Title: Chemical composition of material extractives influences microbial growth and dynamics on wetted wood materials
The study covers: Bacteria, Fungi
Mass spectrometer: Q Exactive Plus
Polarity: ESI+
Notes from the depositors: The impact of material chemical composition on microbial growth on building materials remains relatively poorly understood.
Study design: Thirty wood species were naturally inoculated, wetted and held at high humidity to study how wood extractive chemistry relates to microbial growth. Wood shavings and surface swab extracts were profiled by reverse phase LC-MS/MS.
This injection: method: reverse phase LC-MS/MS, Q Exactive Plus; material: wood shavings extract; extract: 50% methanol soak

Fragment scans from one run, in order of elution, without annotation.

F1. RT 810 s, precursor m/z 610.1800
(73.047,100)  (91.057,8)  (149.045,46)  (167.055,6)  (221.084,96)  (222.085,9)  (225.043,6)  (239.094,22)  (268.978,42)  (269.977,5)  (281.050,54)  (285.009,78)  (286.010,8)  (299.061,23)  (344.975,8)  (355.069,90)  (356.070,14)  (400.984,8)

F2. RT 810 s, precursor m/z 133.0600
(62.952,3)  (79.054,4)  (103.054,4)  (105.070,100)  (106.940,3)  (119.938,4)

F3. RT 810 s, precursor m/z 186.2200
(57.070,8)  (69.045,90)  (75.026,49)  (143.063,80)  (144.064,8)  (145.059,25)  (167.100,100)  (168.102,39)  (169.079,9)  (169.096,9)  (186.222,44)

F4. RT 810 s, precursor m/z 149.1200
(59.049,49)  (68.909,3)  (73.065,100)  (90.892,3)  (107.136,4)  (121.064,22)

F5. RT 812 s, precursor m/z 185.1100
(69.045,22)  (75.026,22)  (143.063,54)  (167.100,100)  (168.102,5)  (169.079,12)  (185.111,21)

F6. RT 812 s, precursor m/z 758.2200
(73.047,56)  (149.045,75)  (167.055,14)  (209.012,6)  (221.084,53)  (225.044,27)  (239.095,17)  (268.978,5)  (281.050,100)  (282.053,6)  (285.012,5)  (299.061,50)  (326.965,5)  (341.016,39)  (344.976,15)  (355.068,8)  (359.028,22)  (677.167,4)

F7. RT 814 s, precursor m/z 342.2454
(74.895,5)  (75.026,100)  (79.908,5)  (107.043,5)  (113.084,5)  (117.073,10)  (140.994,5)  (267.178,6)  (301.140,45)

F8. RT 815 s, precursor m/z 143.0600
(61.910,9)  (69.045,43)  (70.911,8)  (98.082,8)  (128.063,11)  (143.063,100)

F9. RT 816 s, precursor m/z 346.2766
(75.026,100)  (89.042,2)  (93.037,7)  (117.073,15)  (230.212,3)  (242.230,6)  (286.219,57)  (287.222,6)  (304.230,24)  (305.235,2)

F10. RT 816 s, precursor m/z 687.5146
(53.932,2)  (75.026,100)  (76.026,3)  (93.037,4)  (117.073,31)  (192.197,3)  (226.181,6)  (286.220,11)  (304.230,4)  (328.269,6)  (451.111,3)  (616.685,3)

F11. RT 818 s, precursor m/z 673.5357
(75.026,100)  (89.042,2)  (93.037,9)  (117.073,32)  (286.220,22)  (304.231,11)  (328.266,11)

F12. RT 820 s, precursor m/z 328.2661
(75.026,100)  (89.041,4)  (93.037,9)  (117.073,12)  (286.219,14)  (304.230,5)

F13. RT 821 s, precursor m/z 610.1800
(73.047,100)  (91.057,7)  (149.045,47)  (167.056,4)  (221.084,95)  (222.085,4)  (239.096,18)  (268.978,33)  (281.051,45)  (285.010,76)  (299.061,20)  (339.197,4)  (344.977,7)  (347.425,4)  (355.070,87)  (356.069,6)  (400.985,5)  (517.518,4)

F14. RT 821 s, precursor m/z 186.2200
(57.070,7)  (58.051,4)  (69.014,5)  (69.045,82)  (71.085,7)  (75.026,71)  (77.022,6)  (103.956,6)  (111.961,5)  (143.063,63)  (144.064,6)  (145.060,24)  (167.100,100)  (168.101,47)  (169.080,7)  (186.222,65)

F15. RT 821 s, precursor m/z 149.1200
(52.058,6)  (56.069,8)  (59.049,50)  (73.065,100)  (103.054,9)  (121.064,20)

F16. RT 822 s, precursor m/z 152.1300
(73.065,100)  (89.060,65)  (109.064,5)  (115.964,10)  (117.091,12)  (135.101,50)

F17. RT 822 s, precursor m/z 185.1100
(69.045,23)  (75.026,25)  (143.063,51)  (144.066,3)  (167.100,100)  (168.102,8)  (169.079,11)  (185.110,25)

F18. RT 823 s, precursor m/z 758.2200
(73.047,58)  (149.045,84)  (167.056,9)  (209.011,7)  (221.084,49)  (225.043,26)  (227.021,7)  (239.094,11)  (281.051,100)  (282.052,12)  (285.009,13)  (299.061,54)  (326.965,8)  (341.017,38)  (344.975,15)  (355.068,12)  (359.028,23)  (415.036,7)

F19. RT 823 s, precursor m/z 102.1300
(59.060,26)  (60.045,4)  (74.096,14)  (79.932,3)  (87.117,3)  (89.998,3)  (102.128,100)

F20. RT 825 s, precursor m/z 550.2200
(73.047,14)  (149.045,41)  (167.055,4)  (207.031,4)  (209.011,11)  (221.084,100)  (222.085,7)  (225.043,36)  (227.021,9)  (239.094,22)  (281.051,21)  (282.052,2)  (295.103,6)  (299.061,10)

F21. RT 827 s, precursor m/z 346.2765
(75.026,100)  (76.026,2)  (89.042,5)  (93.036,9)  (117.073,16)  (230.212,5)  (242.230,3)  (260.240,2)  (286.219,61)  (287.222,4)  (304.229,29)  (305.233,2)

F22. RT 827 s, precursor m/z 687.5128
(75.026,100)  (89.041,3)  (93.037,3)  (117.073,38)  (183.173,2)  (195.870,3)  (226.181,4)  (286.219,11)  (304.231,4)  (315.204,3)  (328.267,6)  (347.063,3)

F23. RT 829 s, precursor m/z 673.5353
(75.026,100)  (76.025,3)  (89.041,2)  (93.036,6)  (117.073,31)  (286.219,19)  (287.223,3)  (304.230,10)  (328.266,9)

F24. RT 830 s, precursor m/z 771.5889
(75.026,4)  (84.963,2)  (113.889,2)  (149.045,47)  (149.874,2)  (167.055,5)  (286.220,9)  (328.265,16)  (360.237,100)  (361.240,10)

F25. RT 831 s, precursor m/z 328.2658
(75.026,100)  (89.041,4)  (93.036,8)  (117.073,12)  (286.219,14)  (304.230,5)

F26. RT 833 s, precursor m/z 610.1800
(73.047,97)  (86.924,5)  (91.057,7)  (149.044,52)  (221.083,100)  (239.095,9)  (268.978,33)  (281.050,46)  (285.009,69)  (286.011,8)  (299.026,8)  (299.061,12)  (355.069,80)  (447.132,6)

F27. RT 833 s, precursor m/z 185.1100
(69.045,23)  (75.026,26)  (143.063,49)  (167.100,100)  (168.103,10)  (169.079,8)  (185.110,25)

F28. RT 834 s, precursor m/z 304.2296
(54.979,4)  (69.070,6)  (75.026,11)  (105.069,5)  (133.065,41)  (161.059,7)  (201.871,5)  (219.013,6)  (286.219,100)  (287.222,8)  (304.230,55)

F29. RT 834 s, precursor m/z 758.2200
(73.047,54)  (149.045,76)  (167.055,10)  (209.012,7)  (221.084,51)  (225.042,23)  (227.022,6)  (239.095,11)  (281.051,100)  (282.051,11)  (285.009,13)  (299.061,52)  (300.061,6)  (326.965,7)  (341.017,33)  (344.975,14)  (355.069,12)  (359.028,23)

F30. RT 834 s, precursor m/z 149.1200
(59.049,58)  (63.989,4)  (73.065,100)  (93.070,7)  (103.054,12)  (106.928,5)  (107.094,5)  (121.028,26)  (121.065,64)  (131.049,12)
